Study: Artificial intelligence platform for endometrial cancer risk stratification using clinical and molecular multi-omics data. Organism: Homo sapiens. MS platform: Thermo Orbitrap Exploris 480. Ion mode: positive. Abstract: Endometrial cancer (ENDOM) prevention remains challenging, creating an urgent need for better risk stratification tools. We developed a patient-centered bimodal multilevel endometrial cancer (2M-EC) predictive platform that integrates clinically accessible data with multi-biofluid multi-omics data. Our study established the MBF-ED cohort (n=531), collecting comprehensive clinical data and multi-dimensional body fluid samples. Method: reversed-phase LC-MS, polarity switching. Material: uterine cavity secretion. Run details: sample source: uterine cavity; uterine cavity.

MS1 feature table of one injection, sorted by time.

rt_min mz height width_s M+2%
0.69 469.885 6.6e5 3 -
0.70 134.019 7.4e6 5 -
0.70 150.014 3.5e6 6 -
0.70 200.068 3.4e6 4 -
0.70 460.845 2.8e6 4 -
0.70 285.903 2.8e6 3 -
0.70 276.902 2.0e6 5 -
0.70 343.861 1.5e6 3 -
0.70 287.900 1.3e6 8 -
0.70 228.037 1.3e6 6 -
0.70 345.858 1.2e6 7 -
0.70 227.944 1.2e6 7 -
0.70 165.988 1.1e6 5 -
0.70 452.775 1.1e6 3 -
0.70 235.057 1.0e6 3 -
0.70 660.763 1.0e6 3 -
0.70 461.776 9.7e5 3 -
0.70 135.977 9.7e5 3 -
0.70 367.906 9.6e5 3 -
0.70 171.982 9.5e5 6 -
0.70 259.965 9.5e5 5 -
0.70 520.801 9.4e5 3 -
0.70 278.899 9.4e5 3 -
0.70 462.843 8.8e5 4 -
0.70 323.889 8.1e5 8 -
0.70 260.027 7.8e5 6 -
0.70 477.750 6.8e5 8 -
0.70 483.823 6.5e5 3 -
0.70 84.911 6.4e5 19 -
0.70 364.916 6.4e5 7 -
0.71 164.029 7.7e6 5 -
0.71 207.014 5.7e6 5 -
0.71 207.972 4.8e6 9 -
0.71 185.960 4.7e6 6 -
0.71 120.003 4.5e6 5 -
0.71 225.035 4.2e6 5 -
0.71 298.025 2.7e6 3 -
0.71 180.003 2.4e6 5 -
0.71 309.948 2.3e6 4 -
0.71 177.025 2.2e6 7 -
0.71 284.009 1.8e6 4 -
0.71 333.992 1.8e6 3 -
0.71 273.981 1.6e6 3 -
0.71 149.993 1.5e6 4 -
0.71 355.046 1.5e6 3 -
0.71 265.931 1.4e6 9 -
0.71 331.002 1.3e6 3 -
0.71 311.944 9.0e5 3 -
0.71 507.868 8.0e5 3 -
0.71 192.998 7.4e5 6 -
0.71 306.958 7.3e5 5 -
0.71 338.037 6.6e5 4 -
0.72 156.042 1.0e7 4 -
0.72 257.147 2.0e6 3 -
0.72 220.067 2.0e6 4 -
0.72 142.047 1.6e6 6 -
0.72 175.058 1.3e6 5 -
0.72 246.095 1.2e6 4 -
0.72 74.096 1.2e6 5 -
0.72 251.989 1.0e6 3 -
0.72 310.040 7.6e5 4 -
0.73 148.004 6.2e6 8 -
0.73 83.022 4.3e6 4 -
0.73 185.990 1.7e6 15 -
0.73 267.045 1.3e6 3 -
0.73 137.071 9.6e5 3 -
0.73 158.040 7.6e5 3 -
0.73 361.003 7.5e5 6 -
0.73 189.134 6.4e5 3 -
0.74 154.059 1.0e7 3 -
0.74 170.033 7.4e6 3 -
0.74 381.079 6.6e6 5 6
0.74 176.041 5.8e6 3 -
0.74 151.048 4.4e6 6 -
0.74 287.244 3.8e6 3 -
0.74 198.085 2.9e6 6 -
0.74 152.022 2.8e6 3 -
0.74 172.883 2.2e6 5 -
0.74 176.008 1.9e6 3 -
0.74 185.042 1.2e6 5 -
0.74 233.063 1.1e6 4 -
0.74 730.238 7.9e5 5 -
0.75 169.058 9.6e6 7 -
0.75 244.079 7.8e6 5 -
0.75 192.024 6.2e6 10 -
0.75 543.132 5.9e6 4 -
0.75 203.150 4.5e6 3 -
0.75 206.055 4.5e6 7 -
0.75 152.032 4.4e6 9 -
0.75 90.055 4.1e6 2 -
0.75 115.037 3.2e6 4 -
0.75 568.184 2.6e6 4 -
0.75 585.116 2.4e6 4 -
0.75 164.008 2.2e6 8 -
0.75 260.053 2.2e6 5 -
0.75 406.132 2.2e6 3 -
0.75 132.987 2.1e6 3 -
0.75 173.042 1.4e6 4 -
0.75 185.032 1.3e6 6 -
0.75 335.095 1.1e6 4 -
0.75 155.043 1.0e6 8 -
0.75 422.106 9.4e5 3 -
0.75 403.817 8.9e5 7 -
0.75 423.064 8.8e5 5 -
0.75 587.114 8.1e5 3 -
0.75 214.059 6.6e5 5 -
0.75 459.778 6.4e5 4 -
0.75 124.937 6.4e5 15 -
0.77 144.102 7.7e6 3 -
0.77 256.821 5.8e6 4 -
0.77 146.117 5.4e6 3 -
0.77 254.824 5.0e6 5 -
0.77 170.042 4.5e6 6 -
0.77 176.128 4.0e6 3 -
0.77 198.862 4.0e6 4 -
0.77 258.818 2.9e6 5 -
0.77 103.039 2.5e6 4 -
0.77 177.991 2.5e6 3 -
0.77 272.795 1.9e6 5 -
0.77 432.693 1.8e6 4 -
0.77 388.712 1.7e6 4 -
0.77 448.667 1.7e6 4 -
0.77 263.074 1.6e6 7 -
0.77 314.779 1.4e6 4 -
0.77 229.980 1.3e6 9 -
0.77 812.392 1.3e6 3 -
0.77 548.611 1.1e6 3 -
0.77 85.028 1.1e6 3 -
0.77 566.582 1.1e6 3 -
0.77 102.091 1.1e6 8 -
0.77 370.741 1.0e6 4 -
0.77 244.980 1.0e6 5 -
0.77 508.623 1.0e6 4 -
0.77 316.776 9.9e5 4 -
0.77 148.982 8.9e5 4 -
0.77 450.664 8.4e5 4 -
0.77 301.877 8.1e5 7 -
0.77 519.733 7.8e5 3 -
0.77 288.769 7.7e5 3 -
0.77 289.936 7.6e5 5 -
0.77 782.442 7.4e5 3 -
0.77 305.157 7.1e5 12 -
0.77 104.071 7.0e5 7 -
0.77 260.074 6.7e5 6 -
0.77 784.438 6.6e5 3 -
0.77 207.998 6.6e5 9 -
0.77 260.815 6.6e5 5 -
0.78 84.044 1.1e7 3 -
0.78 148.060 1.1e7 7 -
0.78 147.076 9.7e6 4 -
0.78 88.022 9.6e6 3 -
0.78 230.096 7.1e6 3 -
0.78 252.078 6.3e6 3 -
0.78 268.052 4.5e6 3 -
0.78 184.073 4.1e6 7 -
0.78 102.055 3.0e6 7 -
0.78 120.065 2.6e6 4 -
0.78 430.696 2.2e6 4 -
0.78 747.170 1.8e6 3 -
0.78 74.060 1.7e6 4 -
0.78 223.946 1.7e6 9 -
0.78 372.738 1.6e6 4 -
0.78 490.652 1.6e6 3 -
0.78 506.626 1.4e6 3 -
0.78 504.629 1.4e6 3 -
0.78 270.798 1.4e6 4 -
0.78 175.108 1.4e6 3 -
0.78 446.670 1.4e6 4 -
0.78 399.144 1.3e6 3 -
0.78 374.735 1.3e6 4 -
0.78 798.415 1.3e6 3 -
0.78 176.103 1.3e6 3 -
0.78 488.655 1.2e6 3 -
0.78 390.709 1.2e6 4 -
0.78 814.388 1.2e6 3 -
0.78 129.066 1.2e6 7 -
0.78 332.018 1.1e6 3 -
0.78 796.418 1.1e6 3 -
0.78 119.017 1.1e6 3 -
0.78 800.413 1.1e6 3 -
0.78 219.048 1.0e6 7 -
0.78 816.387 9.4e5 4 -
0.78 434.690 9.4e5 3 -
0.78 562.587 9.1e5 3 -
0.78 444.673 9.0e5 3 -
0.78 492.649 8.7e5 3 -
0.78 106.050 8.3e5 3 -
0.78 386.714 8.1e5 3 -
0.78 428.699 7.9e5 4 -
0.78 608.566 7.6e5 3 -
0.78 550.607 7.6e5 3 -
0.78 312.782 7.5e5 4 -
0.78 133.074 7.2e5 3 -
0.78 406.683 6.6e5 3 -
0.79 186.106 3.1e6 3 -
0.79 203.114 2.5e6 3 -
0.79 851.262 1.6e6 3 -
0.79 287.939 1.6e6 9 -
0.79 274.060 1.4e6 3 -
0.79 705.184 1.3e6 4 -
0.79 192.123 1.3e6 5 -
0.79 564.584 1.1e6 4 -
0.79 427.094 9.9e5 7 -
0.79 159.076 9.9e5 7 -
0.79 214.014 9.6e5 5 -
0.79 682.498 8.0e5 3 -
0.79 219.134 7.9e5 6 -
0.80 85.028 9.8e6 3 -
0.80 145.049 8.1e6 3 -
0.80 178.024 2.9e6 3 -
0.80 371.101 2.3e6 7 -
0.80 223.064 1.5e6 6 -
0.80 131.053 1.5e6 6 -
0.80 205.120 1.3e6 3 -
0.80 228.098 9.5e5 3 -
0.80 624.541 7.0e5 3 -
0.81 206.040 5.8e6 3 -
0.81 203.139 4.2e6 4 -
0.81 166.047 2.8e6 3 -
0.81 355.070 1.9e6 6 -
0.81 222.014 1.4e6 4 -
0.81 88.112 9.5e5 3 -
0.81 328.030 8.4e5 4 -
0.81 144.065 7.8e5 4 -
0.81 349.110 7.5e5 6 -
0.82 217.068 9.6e6 3 -
0.82 184.058 8.0e6 3 -
0.83 267.059 9.7e6 2 -
0.83 306.081 8.8e6 3 -
0.83 241.155 8.2e6 5 -
0.83 322.055 5.8e6 3 -
0.83 262.129 4.6e6 3 -
0.83 194.022 4.5e6 3 -
0.83 442.190 4.1e6 3 -
0.83 391.227 3.7e6 3 -
0.83 112.050 2.7e6 3 -
0.83 175.002 2.5e6 5 -
0.83 266.075 2.3e6 2 -
0.83 282.120 2.3e6 3 -
0.83 242.019 2.3e6 3 -
0.83 393.193 2.2e6 3 -
0.83 701.086 2.0e6 3 -
0.83 346.040 2.0e6 5 -
0.83 102.128 1.9e6 4 -
0.83 369.007 1.5e6 3 -
0.83 313.052 1.5e6 3 -
0.83 189.123 1.4e6 3 -
0.83 723.069 1.4e6 3 -
0.83 191.048 1.3e6 3 -
0.83 414.234 1.3e6 3 -
0.83 247.140 1.2e6 2 -
0.83 230.186 1.1e6 2 -
0.83 449.077 1.1e6 8 -
0.83 241.080 1.0e6 5 -
0.83 186.112 1.0e6 5 -
0.83 215.139 9.6e5 4 -
0.83 181.009 9.1e5 7 -
0.83 269.161 8.7e5 3 -
0.83 312.116 8.6e5 3 -
0.83 229.118 8.6e5 6 -
0.83 276.155 7.1e5 8 -
0.83 233.113 6.7e5 3 -
0.83 212.053 6.6e5 7 -
0.84 123.044 1.2e7 3 -
0.84 169.036 1.0e7 3 -
0.84 843.869 9.6e6 5 -
0.84 613.159 8.9e6 3 -
0.84 348.070 8.3e6 3 -
0.84 104.053 7.2e6 3 -
0.84 119.049 7.1e6 3 -
0.84 147.044 7.0e6 3 -
0.84 84.081 6.8e6 6 -
0.84 635.141 6.8e6 3 11
0.84 370.052 5.4e6 3 -
0.84 821.887 5.0e6 3 -
0.84 173.078 4.9e6 3 -
0.84 248.149 4.6e6 3 -
0.84 152.057 4.3e6 3 -
0.84 657.122 4.2e6 3 -
0.84 664.116 3.9e6 3 -
0.84 258.110 3.8e6 7 -
0.84 262.165 3.7e6 3 -
0.84 123.055 3.6e6 3 -
0.84 91.054 3.6e6 3 -
0.84 95.049 3.4e6 3 -
0.84 174.014 3.3e6 4 -
0.84 859.842 3.2e6 5 -
0.84 270.958 3.2e6 3 -
0.84 679.104 3.1e6 3 -
0.84 215.016 2.9e6 5 -
0.84 234.981 2.6e6 3 -
0.84 392.034 2.4e6 3 -
0.84 344.058 2.3e6 3 -
0.84 212.999 2.2e6 3 -
0.84 113.034 2.1e6 3 -
0.84 118.123 2.1e6 3 -
0.84 198.037 1.9e6 5 -
0.84 901.827 1.9e6 4 -
0.84 586.032 1.8e6 3 -
0.84 284.099 1.7e6 3 -
0.84 148.043 1.6e6 3 -
0.84 484.116 1.6e6 4 -
0.84 686.098 1.6e6 3 -
0.84 290.135 1.5e6 3 -
0.84 276.144 1.5e6 3 -
0.84 564.050 1.4e6 3 -
0.84 128.071 1.3e6 4 -
0.84 154.047 1.2e6 3 -
0.84 541.298 1.2e6 3 -
0.84 289.041 1.2e6 3 -
0.84 189.073 1.0e6 5 -
0.84 272.955 9.7e5 3 -
0.84 255.091 8.9e5 3 -
0.84 480.259 8.9e5 3 -
0.84 357.213 8.2e5 3 -
0.84 347.025 8.2e5 3 -
0.84 286.932 7.5e5 4 -
0.84 366.041 6.6e5 3 -
0.85 233.100 2.2e6 5 -
0.85 80.050 2.0e6 4 -
0.85 126.022 1.7e6 11 -
0.85 155.974 1.6e6 4 -
0.85 236.998 1.5e6 5 -
0.85 247.129 1.3e6 3 -
0.85 173.985 7.3e5 5 -
0.87 80.948 1.0e7 4 -
0.87 184.980 1.6e6 3 -
0.87 359.030 7.3e5 7 -
0.88 86.060 9.0e6 5 -
0.88 149.018 8.0e6 3 -
0.88 231.084 1.8e6 4 -
0.88 142.948 9.8e5 16 -
0.88 164.992 7.5e5 3 -
0.89 180.904 1.3e6 11 -
0.89 304.975 9.9e5 11 -
0.90 110.071 5.9e6 13 -
0.90 158.964 8.7e5 3 -
0.90 316.137 7.4e5 5 -
0.90 310.876 7.2e5 6 -
0.91 164.930 3.7e6 12 -
0.92 104.992 4.8e6 3 -
0.92 150.977 2.8e6 14 -
0.94 71.029 6.4e6 6 -
0.95 82.945 2.3e6 7 -
0.95 244.954 2.1e6 9 -
0.95 82.014 1.7e6 7 -
0.95 274.965 1.5e6 9 -
0.95 246.951 6.7e5 10 -
0.96 82.537 5.0e6 7 -
0.96 79.018 3.6e6 6 -
0.96 72.028 1.1e6 19 -
0.96 83.536 9.2e5 13 -
0.98 71.530 1.2e6 21 -
0.98 83.037 7.7e5 7 -
0.99 70.013 2.3e6 9 -
0.99 329.019 1.4e6 13 -
1.00 71.029 7.6e6 7 -
1.00 86.096 7.2e6 3 -
1.00 260.928 8.0e5 10 -
1.01 299.009 4.2e6 12 -
1.01 98.975 3.0e6 7 -
1.01 82.014 2.5e6 36 -
1.02 268.999 6.0e6 12 -
1.02 186.995 4.4e6 13 -
1.02 72.081 1.8e6 25 -
1.02 314.983 9.2e5 10 -
1.03 124.024 2.1e6 9 -
1.03 100.024 1.5e6 13 -
1.03 370.082 7.4e5 11 -
1.04 104.992 7.8e6 12 -
1.04 136.048 2.9e6 39 -
1.04 284.972 1.6e6 12 -
1.05 110.071 6.8e6 7 -
1.05 191.077 6.3e6 21 -
1.05 98.975 4.1e6 3 -
1.05 202.969 9.1e5 11 -
1.05 219.083 7.8e5 19 -
1.06 169.095 3.9e6 23 -
1.06 161.018 2.5e6 7 -
1.06 192.040 1.9e6 17 -
1.06 216.015 1.2e6 15 -
1.06 374.995 8.6e5 12 -
1.08 200.041 4.8e6 19 -
1.09 292.992 8.5e5 11 -
1.09 148.116 6.9e5 29 -
1.10 70.013 2.8e6 7 -
1.10 124.024 2.7e6 4 -
1.10 344.984 1.2e6 35 -
1.10 340.072 1.0e6 14 -
1.11 114.066 8.3e6 7 -
1.11 329.007 7.4e5 14 -
1.12 178.059 8.1e6 28 -
1.12 247.004 1.4e6 33 -
1.13 197.101 1.1e6 29 -
1.14 110.071 1.1e7 5 -
1.14 88.023 1.8e6 22 -
1.15 130.086 1.0e7 36 -
1.15 120.081 3.0e6 3 -
1.15 119.019 2.6e6 27 -
1.15 70.065 1.5e6 13 -
